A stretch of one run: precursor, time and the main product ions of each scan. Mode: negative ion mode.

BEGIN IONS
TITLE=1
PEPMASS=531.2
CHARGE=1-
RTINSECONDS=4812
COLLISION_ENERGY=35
457.0 28
458.0 8
471.8 6
472.8 28
474.1 11
474.9 26
487.0 16
499.0 14
500.2 17
501.0 100
502.0 23
518.2 10
519.1 51
520.0 12
END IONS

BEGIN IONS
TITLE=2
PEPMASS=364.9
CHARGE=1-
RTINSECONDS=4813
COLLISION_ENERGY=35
276.9 2
306.8 2
320.7 100
321.7 15
END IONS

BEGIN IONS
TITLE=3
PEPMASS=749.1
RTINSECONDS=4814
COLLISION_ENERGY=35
500.9 4
519.1 2
658.9 2
661.0 3
675.0 5
675.9 3
691.0 2
701.7 6
702.7 7
703.5 100
704.8 91
706.0 23
729.5 3
END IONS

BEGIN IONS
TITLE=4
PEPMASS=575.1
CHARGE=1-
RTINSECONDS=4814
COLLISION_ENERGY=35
499.0 2
500.2 3
501.0 10
502.0 4
519.0 7
520.0 2
529.0 22
530.2 20
531.0 100
532.0 36
END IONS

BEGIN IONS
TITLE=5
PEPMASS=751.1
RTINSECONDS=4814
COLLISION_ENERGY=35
501.1 6
519.0 2
661.0 2
675.0 5
676.0 3
677.0 3
691.0 2
703.5 79
704.8 100
705.9 37
706.9 42
708.0 11
END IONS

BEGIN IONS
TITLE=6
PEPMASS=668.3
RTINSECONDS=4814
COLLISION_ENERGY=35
262.0 75
402.1 17
404.0 34
405.1 29
447.0 100
448.0 26
465.0 85
466.1 20
522.7 21
609.2 24
621.1 54
622.0 54
623.0 32
626.1 32
END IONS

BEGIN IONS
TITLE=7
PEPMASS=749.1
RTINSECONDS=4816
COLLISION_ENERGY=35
501.1 5
519.0 2
658.9 3
661.1 2
675.1 6
676.1 3
691.0 2
701.5 4
703.5 100
704.8 85
705.9 21
729.5 4
END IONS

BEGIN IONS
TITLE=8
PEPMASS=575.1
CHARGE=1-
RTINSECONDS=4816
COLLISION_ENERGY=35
457.1 2
500.3 3
501.0 11
502.1 5
516.6 2
519.0 6
520.0 2
529.1 20
530.2 21
531.0 100
532.0 36
END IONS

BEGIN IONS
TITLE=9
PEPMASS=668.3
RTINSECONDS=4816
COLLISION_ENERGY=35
262.0 87
402.0 28
404.0 32
405.1 35
447.1 100
448.0 27
465.0 87
608.6 22
609.7 22
620.1 28
621.2 56
622.2 54
623.1 29
626.1 20
END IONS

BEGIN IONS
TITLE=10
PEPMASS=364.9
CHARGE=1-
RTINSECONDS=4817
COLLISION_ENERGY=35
306.9 3
320.0 12
320.8 100
321.9 16
END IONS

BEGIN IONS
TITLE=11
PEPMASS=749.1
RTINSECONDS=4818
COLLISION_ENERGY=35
501.1 5
519.1 3
659.0 3
674.5 3
675.1 5
676.1 4
691.0 3
701.2 3
701.8 5
703.1 37
703.7 81
704.8 100
705.9 25
729.7 2
END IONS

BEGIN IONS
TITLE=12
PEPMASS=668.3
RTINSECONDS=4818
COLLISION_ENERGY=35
262.1 64
403.9 25
405.1 35
447.0 100
447.9 15
464.9 76
466.0 16
608.7 16
620.3 25
621.9 39
622.8 27
624.2 14
625.4 13
626.3 21
END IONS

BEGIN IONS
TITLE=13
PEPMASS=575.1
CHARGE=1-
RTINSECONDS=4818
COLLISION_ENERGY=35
500.2 3
501.0 12
502.0 5
516.9 2
518.9 6
520.0 2
529.1 21
530.3 23
531.0 100
532.0 36
END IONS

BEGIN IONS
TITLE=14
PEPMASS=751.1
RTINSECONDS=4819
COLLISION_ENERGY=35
501.1 5
519.0 3
661.1 3
674.9 6
675.9 2
677.1 4
690.9 2
692.1 2
693.0 2
703.5 75
704.9 100
705.9 30
706.9 45
707.9 14
END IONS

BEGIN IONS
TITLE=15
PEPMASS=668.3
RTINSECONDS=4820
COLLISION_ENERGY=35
244.1 17
262.1 100
360.0 18
404.1 42
405.1 36
447.0 99
448.1 25
465.0 91
608.9 19
609.9 25
611.0 23
621.9 36
623.2 33
626.3 32
END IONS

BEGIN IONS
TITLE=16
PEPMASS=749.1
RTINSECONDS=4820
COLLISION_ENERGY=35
500.5 2
501.2 5
519.1 4
659.0 3
661.0 3
674.9 8
675.8 2
691.0 6
701.1 4
702.3 6
703.5 79
704.8 100
706.0 27
END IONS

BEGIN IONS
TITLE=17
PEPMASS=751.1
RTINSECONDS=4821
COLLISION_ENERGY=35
501.0 10
519.0 5
660.7 2
675.0 7
677.0 5
690.9 3
692.9 5
693.9 3
703.0 8
703.6 49
704.8 100
705.9 48
706.9 50
708.0 19
END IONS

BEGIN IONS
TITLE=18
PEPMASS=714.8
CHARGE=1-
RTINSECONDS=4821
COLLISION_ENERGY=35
279.1 3
459.2 3
492.9 3
494.9 2
654.7 58
655.9 30
656.7 100
657.7 32
658.7 16
END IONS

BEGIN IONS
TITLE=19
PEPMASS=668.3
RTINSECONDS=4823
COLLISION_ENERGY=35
202.1 17
262.1 93
303.8 17
403.9 9
405.1 34
447.0 100
447.9 21
465.0 48
466.0 8
608.6 41
609.7 13
610.8 40
611.7 11
626.1 24
END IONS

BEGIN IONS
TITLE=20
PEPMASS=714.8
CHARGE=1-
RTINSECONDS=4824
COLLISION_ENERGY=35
279.3 3
492.7 3
494.8 2
598.6 2
654.7 63
656.0 39
656.7 100
657.7 32
658.7 13
END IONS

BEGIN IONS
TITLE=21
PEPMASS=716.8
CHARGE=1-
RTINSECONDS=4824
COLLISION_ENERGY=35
279.2 5
494.8 4
656.7 100
657.8 33
658.7 89
659.7 20
660.8 7
END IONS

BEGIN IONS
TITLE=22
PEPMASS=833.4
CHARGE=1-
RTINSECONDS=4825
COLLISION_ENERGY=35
340.8 2
462.8 3
589.9 19
591.0 4
591.9 5
599.3 100
600.3 40
772.8 2
775.1 4
815.3 2
END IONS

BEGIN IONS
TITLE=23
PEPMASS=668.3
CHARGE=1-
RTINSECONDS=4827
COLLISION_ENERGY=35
202.1 21
244.0 15
262.1 100
304.0 12
405.2 33
446.3 7
447.0 95
447.9 20
465.1 37
608.7 34
610.8 34
611.7 7
626.2 27
627.3 11
END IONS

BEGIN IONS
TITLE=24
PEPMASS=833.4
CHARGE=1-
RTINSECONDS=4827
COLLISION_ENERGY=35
589.9 20
591.0 2
592.0 7
599.3 100
600.3 35
END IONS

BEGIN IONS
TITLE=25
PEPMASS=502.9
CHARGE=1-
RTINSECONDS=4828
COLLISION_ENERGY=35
258.8 10
260.9 11
280.9 4
282.9 3
316.8 27
318.0 4
318.9 25
442.7 59
443.9 14
444.8 100
445.7 18
446.8 2
456.7 4
458.8 6
END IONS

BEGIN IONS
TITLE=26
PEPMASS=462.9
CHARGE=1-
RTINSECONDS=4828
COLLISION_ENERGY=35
160.9 3
162.9 3
219.0 7
220.4 2
221.0 4
402.9 16
404.2 27
404.9 100
405.9 17
END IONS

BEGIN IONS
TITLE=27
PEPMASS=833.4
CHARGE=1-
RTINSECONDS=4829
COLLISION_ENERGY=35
460.8 3
589.9 22
591.2 4
592.0 7
599.3 100
600.4 29
775.2 2
END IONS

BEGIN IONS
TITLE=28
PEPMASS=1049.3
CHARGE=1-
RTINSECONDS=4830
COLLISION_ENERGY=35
321.8 3
422.9 4
465.1 8
507.0 15
524.8 22
608.1 4
626.0 7
668.1 89
669.2 3
710.0 100
711.0 3
727.9 18
828.2 2
829.1 3
END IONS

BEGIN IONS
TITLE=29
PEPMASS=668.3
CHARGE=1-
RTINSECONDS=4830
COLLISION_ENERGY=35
202.0 14
244.2 11
262.0 82
263.1 8
303.8 9
405.0 25
447.0 100
448.1 21
465.1 34
608.6 28
610.7 24
611.7 8
626.1 28
627.2 8
END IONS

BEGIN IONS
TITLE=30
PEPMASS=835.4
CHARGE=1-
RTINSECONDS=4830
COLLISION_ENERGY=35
462.7 2
589.9 7
590.9 3
591.9 7
593.0 2
599.3 100
600.3 36
601.3 9
END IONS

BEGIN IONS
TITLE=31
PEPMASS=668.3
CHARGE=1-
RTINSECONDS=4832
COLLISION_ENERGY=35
202.1 20
244.1 9
262.0 80
304.1 9
405.2 37
447.0 100
448.1 17
465.0 42
608.7 23
609.7 7
610.8 28
611.8 8
626.1 22
627.2 8
END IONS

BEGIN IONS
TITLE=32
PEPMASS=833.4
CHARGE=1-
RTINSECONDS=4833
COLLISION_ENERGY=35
340.9 2
589.9 12
590.9 4
591.9 8
599.3 100
600.4 39
775.1 3
END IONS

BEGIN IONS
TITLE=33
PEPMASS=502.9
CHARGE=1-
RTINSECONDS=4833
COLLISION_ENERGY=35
258.9 13
260.9 9
280.9 4
316.8 28
318.9 25
442.8 61
443.8 9
444.7 100
445.7 16
446.8 9
456.7 4
458.8 8
END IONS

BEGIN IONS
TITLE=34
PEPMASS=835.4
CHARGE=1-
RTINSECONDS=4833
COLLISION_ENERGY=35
589.9 4
592.0 4
599.4 100
600.4 37
601.4 8
END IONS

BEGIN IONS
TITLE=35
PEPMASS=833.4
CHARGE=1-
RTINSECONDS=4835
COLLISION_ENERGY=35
341.0 2
589.8 11
591.0 4
591.9 6
599.3 100
600.4 33
775.3 2
END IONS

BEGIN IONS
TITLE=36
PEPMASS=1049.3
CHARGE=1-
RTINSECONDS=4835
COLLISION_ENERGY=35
321.9 2
422.7 2
465.1 8
506.9 20
524.8 19
608.1 4
625.8 6
668.1 81
669.1 2
710.0 100
710.9 2
727.9 20
829.0 2
END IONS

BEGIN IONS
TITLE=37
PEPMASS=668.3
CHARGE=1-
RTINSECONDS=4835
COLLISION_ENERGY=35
202.0 13
244.0 10
262.0 73
263.0 10
404.2 10
405.1 21
447.0 100
448.0 22
465.0 38
608.6 23
609.5 9
610.7 12
626.0 37
627.2 11
END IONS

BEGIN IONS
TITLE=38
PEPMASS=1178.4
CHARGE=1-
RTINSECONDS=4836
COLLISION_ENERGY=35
422.9 2
465.1 16
466.1 3
506.9 19
508.0 2
524.8 21
526.0 3
608.1 10
625.9 5
668.1 100
669.1 19
710.0 66
711.0 11
727.7 7
END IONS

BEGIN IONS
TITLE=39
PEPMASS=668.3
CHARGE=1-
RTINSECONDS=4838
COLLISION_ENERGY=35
202.1 11
244.0 11
262.1 87
263.2 7
303.9 9
405.1 25
447.0 100
448.1 21
465.2 31
466.2 6
608.6 29
610.7 23
626.1 32
627.2 6
END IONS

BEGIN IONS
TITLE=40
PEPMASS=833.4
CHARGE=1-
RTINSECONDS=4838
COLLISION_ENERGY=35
589.8 13
590.9 2
592.0 7
599.3 100
600.3 33
END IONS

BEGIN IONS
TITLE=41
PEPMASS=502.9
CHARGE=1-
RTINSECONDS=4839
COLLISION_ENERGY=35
258.8 10
260.9 10
280.8 6
282.9 3
316.8 29
318.8 27
319.8 3
442.8 62
444.1 18
444.8 100
445.8 20
446.8 4
456.6 5
458.7 7
END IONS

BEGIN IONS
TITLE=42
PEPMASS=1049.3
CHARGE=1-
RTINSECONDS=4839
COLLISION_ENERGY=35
321.7 3
422.7 5
465.1 6
506.9 13
524.8 23
608.1 4
626.0 6
668.1 79
669.0 8
710.0 100
711.2 10
727.4 4
728.0 20
END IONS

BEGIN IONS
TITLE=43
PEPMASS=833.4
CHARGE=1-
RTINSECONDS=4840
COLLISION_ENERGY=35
589.9 13
591.0 3
592.1 7
599.3 100
600.4 28
END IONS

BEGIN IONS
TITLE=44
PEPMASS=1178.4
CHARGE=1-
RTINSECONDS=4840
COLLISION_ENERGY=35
422.8 3
465.1 17
466.0 2
507.0 22
508.2 3
524.7 23
525.7 3
608.1 8
625.7 6
668.1 100
669.0 23
710.0 64
711.0 9
727.8 7
END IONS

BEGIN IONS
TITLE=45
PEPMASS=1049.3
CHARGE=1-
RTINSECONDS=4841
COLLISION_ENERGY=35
321.9 2
422.7 3
465.0 9
507.0 14
524.8 19
608.1 4
625.8 7
668.1 83
710.0 100
727.8 20
828.5 3
END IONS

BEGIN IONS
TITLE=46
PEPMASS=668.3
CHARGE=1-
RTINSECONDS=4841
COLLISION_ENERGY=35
202.1 12
244.1 11
262.0 85
263.1 6
304.0 11
405.1 34
406.1 7
447.1 100
448.1 17
465.0 35
608.5 25
609.7 7
610.7 14
626.2 26
END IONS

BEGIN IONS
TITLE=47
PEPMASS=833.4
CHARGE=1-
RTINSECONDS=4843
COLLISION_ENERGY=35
589.8 14
591.0 2
591.9 5
599.3 100
600.3 34
END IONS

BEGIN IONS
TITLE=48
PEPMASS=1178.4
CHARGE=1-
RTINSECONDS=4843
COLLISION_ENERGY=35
405.1 3
422.7 2
465.0 16
506.9 18
508.0 4
524.8 20
525.8 4
608.1 8
625.8 6
668.1 100
669.2 14
710.0 62
711.2 10
727.9 4
END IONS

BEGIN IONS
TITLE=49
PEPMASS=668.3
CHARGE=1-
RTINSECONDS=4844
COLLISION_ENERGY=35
202.0 15
244.1 10
262.1 79
263.0 8
303.9 11
405.2 30
447.0 100
448.1 17
465.0 31
608.1 12
608.8 22
609.8 10
610.7 17
626.1 23
END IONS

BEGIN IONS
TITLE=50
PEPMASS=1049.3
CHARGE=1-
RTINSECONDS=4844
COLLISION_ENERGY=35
321.8 3
422.7 4
465.1 7
507.0 15
524.8 22
608.2 5
625.8 7
668.1 83
669.2 6
710.0 100
711.1 5
727.3 3
727.9 22
828.6 2
END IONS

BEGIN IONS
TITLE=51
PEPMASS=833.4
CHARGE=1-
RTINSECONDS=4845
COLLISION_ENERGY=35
340.9 2
589.9 10
591.8 6
599.3 100
600.3 38
END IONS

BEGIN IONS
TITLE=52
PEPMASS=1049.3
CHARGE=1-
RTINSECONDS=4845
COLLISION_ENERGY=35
321.9 3
422.6 3
465.1 6
506.8 16
524.9 21
625.6 5
668.1 80
669.0 4
710.0 100
711.2 4
727.9 20
828.5 3
END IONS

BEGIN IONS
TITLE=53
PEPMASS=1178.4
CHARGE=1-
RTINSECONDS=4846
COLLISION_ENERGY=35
422.8 4
465.1 16
506.8 16
507.9 5
524.8 26
526.0 3
608.0 13
609.0 4
625.6 4
668.1 100
669.2 25
709.9 59
711.0 18
727.8 5
END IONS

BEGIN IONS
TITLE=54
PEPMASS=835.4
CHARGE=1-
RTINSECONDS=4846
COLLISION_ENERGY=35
590.0 3
591.1 2
591.9 5
599.3 100
600.3 38
601.3 7
END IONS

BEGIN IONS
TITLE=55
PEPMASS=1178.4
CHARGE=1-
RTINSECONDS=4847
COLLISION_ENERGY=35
405.1 2
422.8 2
447.1 2
465.1 14
506.9 21
508.0 3
524.8 17
608.1 9
625.8 4
668.1 100
669.2 18
710.0 64
711.1 12
727.8 6
END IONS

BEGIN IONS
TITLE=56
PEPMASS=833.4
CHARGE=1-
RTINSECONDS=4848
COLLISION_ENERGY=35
589.9 13
591.0 3
591.9 4
599.3 100
600.4 29
END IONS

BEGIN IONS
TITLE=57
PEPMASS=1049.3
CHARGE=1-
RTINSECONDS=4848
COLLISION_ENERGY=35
465.3 6
506.9 14
524.4 3
525.0 20
608.1 4
625.9 8
668.1 80
669.2 2
710.0 100
727.8 20
828.7 3
END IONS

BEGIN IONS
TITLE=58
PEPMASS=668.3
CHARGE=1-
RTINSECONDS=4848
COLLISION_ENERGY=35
202.0 13
244.1 12
262.1 75
304.0 16
405.0 37
447.0 100
448.0 20
465.2 35
608.1 6
608.7 16
609.7 5
610.7 11
626.1 26
627.1 9
END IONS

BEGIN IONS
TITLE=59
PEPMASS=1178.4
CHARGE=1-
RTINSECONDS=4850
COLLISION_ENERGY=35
405.1 2
465.0 15
466.1 2
506.9 20
508.1 3
524.9 18
526.0 3
608.1 9
626.0 5
668.1 100
669.1 16
710.0 64
711.1 12
727.8 5
END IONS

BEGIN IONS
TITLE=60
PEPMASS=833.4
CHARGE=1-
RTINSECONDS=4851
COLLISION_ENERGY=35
589.9 10
590.8 3
592.0 7
599.3 100
600.3 35
END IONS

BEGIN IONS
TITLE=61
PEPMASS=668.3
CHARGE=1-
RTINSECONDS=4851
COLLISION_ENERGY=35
202.1 22
244.1 7
262.0 85
304.0 11
399.1 7
405.1 34
446.4 9
447.0 100
448.1 9
465.1 35
608.8 18
610.8 18
626.1 40
627.2 7
END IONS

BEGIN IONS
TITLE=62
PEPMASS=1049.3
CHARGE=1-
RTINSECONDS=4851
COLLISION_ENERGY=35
322.0 2
465.1 9
507.0 13
524.9 23
608.2 3
625.9 6
668.1 74
669.3 3
710.0 100
711.1 3
727.9 22
END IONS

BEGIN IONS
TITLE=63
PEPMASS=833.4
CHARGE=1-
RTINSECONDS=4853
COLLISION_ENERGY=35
460.6 2
589.9 13
591.9 6
599.3 100
600.4 38
END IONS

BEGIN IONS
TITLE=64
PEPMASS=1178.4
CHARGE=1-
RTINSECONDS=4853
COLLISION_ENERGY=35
405.1 2
422.7 4
465.2 14
506.9 21
508.0 3
524.9 17
526.0 3
608.2 10
625.7 3
668.1 100
669.2 19
710.0 59
711.1 11
727.9 4
END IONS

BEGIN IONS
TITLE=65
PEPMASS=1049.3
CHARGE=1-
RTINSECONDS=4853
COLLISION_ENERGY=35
422.9 3
465.0 9
507.0 17
524.8 21
608.1 4
625.8 7
668.1 84
669.1 5
710.0 100
711.1 4
727.8 24
829.0 2
END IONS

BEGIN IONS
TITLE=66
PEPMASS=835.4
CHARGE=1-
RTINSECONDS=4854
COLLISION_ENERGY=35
589.9 4
591.9 5
599.3 100
600.3 36
601.4 8
END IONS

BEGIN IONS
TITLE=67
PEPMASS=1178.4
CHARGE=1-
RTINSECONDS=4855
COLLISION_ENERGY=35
447.1 3
465.1 18
507.0 20
507.9 4
524.8 19
526.0 2
608.2 10
625.8 7
668.1 100
669.1 20
710.0 63
711.1 11
727.9 6
END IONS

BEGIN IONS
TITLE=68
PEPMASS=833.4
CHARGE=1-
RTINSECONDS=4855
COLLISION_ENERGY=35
589.8 11
592.0 4
599.3 100
600.4 30
END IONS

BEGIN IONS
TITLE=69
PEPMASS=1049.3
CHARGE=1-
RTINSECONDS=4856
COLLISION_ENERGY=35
321.9 3
422.8 4
465.1 10
506.9 14
524.2 3
524.9 23
608.1 4
625.8 7
668.0 86
669.1 3
709.9 100
711.0 3
727.9 23
828.7 3
END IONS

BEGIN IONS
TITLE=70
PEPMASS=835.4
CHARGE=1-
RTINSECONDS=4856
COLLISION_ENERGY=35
589.9 3
591.2 2
592.0 5
599.3 100
600.3 34
601.4 8
END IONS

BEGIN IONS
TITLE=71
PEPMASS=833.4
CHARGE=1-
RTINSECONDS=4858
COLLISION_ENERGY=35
589.8 12
591.2 3
592.0 4
599.3 100
600.4 37
END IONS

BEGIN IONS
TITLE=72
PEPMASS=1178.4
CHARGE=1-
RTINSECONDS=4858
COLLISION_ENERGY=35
405.2 2
422.7 3
465.1 14
506.9 19
508.0 3
524.8 17
525.9 3
608.2 7
625.7 5
668.1 100
669.1 19
710.0 64
711.1 10
727.8 6
END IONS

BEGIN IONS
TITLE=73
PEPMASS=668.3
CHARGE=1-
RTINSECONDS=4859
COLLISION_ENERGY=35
201.9 13
244.0 9
262.0 72
303.8 14
321.8 6
405.1 26
406.1 6
447.0 100
448.1 16
465.0 40
608.5 22
609.7 6
610.7 14
626.2 33
END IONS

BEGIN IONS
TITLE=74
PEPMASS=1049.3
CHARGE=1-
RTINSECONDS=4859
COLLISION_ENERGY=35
321.9 3
422.8 2
465.1 8
506.9 15
524.8 23
608.1 4
625.7 9
668.1 83
669.2 3
710.0 100
711.0 4
727.7 25
828.8 2
END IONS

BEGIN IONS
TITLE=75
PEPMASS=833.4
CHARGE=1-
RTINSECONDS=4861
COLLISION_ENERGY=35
590.0 11
592.0 5
599.3 100
600.3 30
END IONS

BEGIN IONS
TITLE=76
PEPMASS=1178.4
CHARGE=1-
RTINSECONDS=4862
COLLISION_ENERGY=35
422.8 4
465.1 13
506.8 23
508.0 4
524.8 21
525.9 3
608.1 9
625.7 5
668.0 100
669.1 18
710.0 61
711.0 12
727.8 7
END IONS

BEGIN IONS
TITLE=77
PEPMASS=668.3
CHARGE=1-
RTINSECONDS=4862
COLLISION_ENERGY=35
202.1 17
244.1 5
261.9 76
263.0 5
304.0 10
405.1 27
406.1 6
447.1 100
448.1 21
465.1 28
608.6 24
610.7 14
611.6 6
626.1 28
END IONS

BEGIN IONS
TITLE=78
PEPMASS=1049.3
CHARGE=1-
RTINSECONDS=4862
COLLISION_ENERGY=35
465.1 6
507.0 15
524.8 19
608.1 3
625.6 4
668.1 72
669.2 8
710.0 100
711.2 10
727.9 14
END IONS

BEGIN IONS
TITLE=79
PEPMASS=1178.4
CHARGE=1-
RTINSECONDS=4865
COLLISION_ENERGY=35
405.2 2
422.8 3
447.0 3
465.1 14
507.0 19
507.9 2
524.8 16
608.1 9
625.9 5
668.2 100
669.1 14
710.0 57
711.0 12
727.8 6
END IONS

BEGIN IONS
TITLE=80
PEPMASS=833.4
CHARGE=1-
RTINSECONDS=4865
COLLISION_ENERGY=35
589.8 11
590.8 3
591.9 3
599.3 100
600.3 35
END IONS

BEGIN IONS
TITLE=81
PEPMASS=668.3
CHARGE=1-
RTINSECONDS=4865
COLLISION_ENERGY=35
202.1 17
220.0 5
244.1 9
262.1 68
304.0 9
405.1 26
447.0 100
448.2 12
465.1 24
608.6 22
609.8 7
610.7 16
611.7 10
626.2 22
END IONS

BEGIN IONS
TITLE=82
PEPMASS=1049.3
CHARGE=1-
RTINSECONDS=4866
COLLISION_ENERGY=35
321.9 3
423.0 2
465.2 5
506.9 14
524.9 24
608.0 4
625.9 6
668.1 84
669.2 5
710.0 100
711.1 4
727.9 19
END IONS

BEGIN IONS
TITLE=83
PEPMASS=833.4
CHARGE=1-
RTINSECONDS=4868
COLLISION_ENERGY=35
340.9 2
589.8 15
592.0 4
599.3 100
600.3 30
END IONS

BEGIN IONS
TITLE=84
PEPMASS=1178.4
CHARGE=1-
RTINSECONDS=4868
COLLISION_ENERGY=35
405.2 2
422.8 3
465.1 16
466.1 3
506.9 20
524.8 18
525.9 3
608.2 8
625.7 6
668.1 100
669.2 23
709.9 63
711.1 13
727.8 5
END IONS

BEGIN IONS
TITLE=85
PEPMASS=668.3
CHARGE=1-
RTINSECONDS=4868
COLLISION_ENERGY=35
202.0 18
244.0 7
262.0 75
303.9 14
321.9 5
405.0 36
447.0 100
448.1 20
465.0 35
608.1 12
608.8 14
610.9 13
626.1 28
627.2 5
END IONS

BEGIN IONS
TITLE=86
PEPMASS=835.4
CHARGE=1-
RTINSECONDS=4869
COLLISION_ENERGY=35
589.9 3
590.9 2
591.9 5
599.3 100
600.3 31
601.3 6
END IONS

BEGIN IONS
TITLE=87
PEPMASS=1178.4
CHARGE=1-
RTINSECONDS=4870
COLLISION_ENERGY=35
465.1 15
466.1 2
507.0 21
508.0 3
524.8 21
525.7 4
608.1 11
609.1 3
625.7 6
668.1 100
669.2 21
710.0 75
711.1 16
727.9 6
END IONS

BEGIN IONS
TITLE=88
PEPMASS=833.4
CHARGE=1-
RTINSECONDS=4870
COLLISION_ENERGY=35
589.9 11
591.0 3
592.0 4
599.4 100
600.4 32
END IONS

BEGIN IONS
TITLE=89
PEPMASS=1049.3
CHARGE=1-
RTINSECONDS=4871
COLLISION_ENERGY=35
321.9 3
422.8 2
465.1 8
506.9 13
524.9 22
608.1 3
625.7 8
668.1 91
669.0 4
709.9 100
710.9 4
727.9 24
828.8 3
END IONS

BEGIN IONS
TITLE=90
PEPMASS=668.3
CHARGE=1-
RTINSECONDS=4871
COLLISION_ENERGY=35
202.0 13
244.1 12
262.0 92
304.0 12
321.8 5
405.0 29
446.9 100
447.9 14
465.1 30
608.7 21
609.8 5
610.9 14
626.2 28
627.2 9
END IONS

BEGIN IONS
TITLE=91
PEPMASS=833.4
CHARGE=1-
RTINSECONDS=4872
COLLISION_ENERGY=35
340.9 2
590.0 10
591.9 5
599.3 100
600.3 33
END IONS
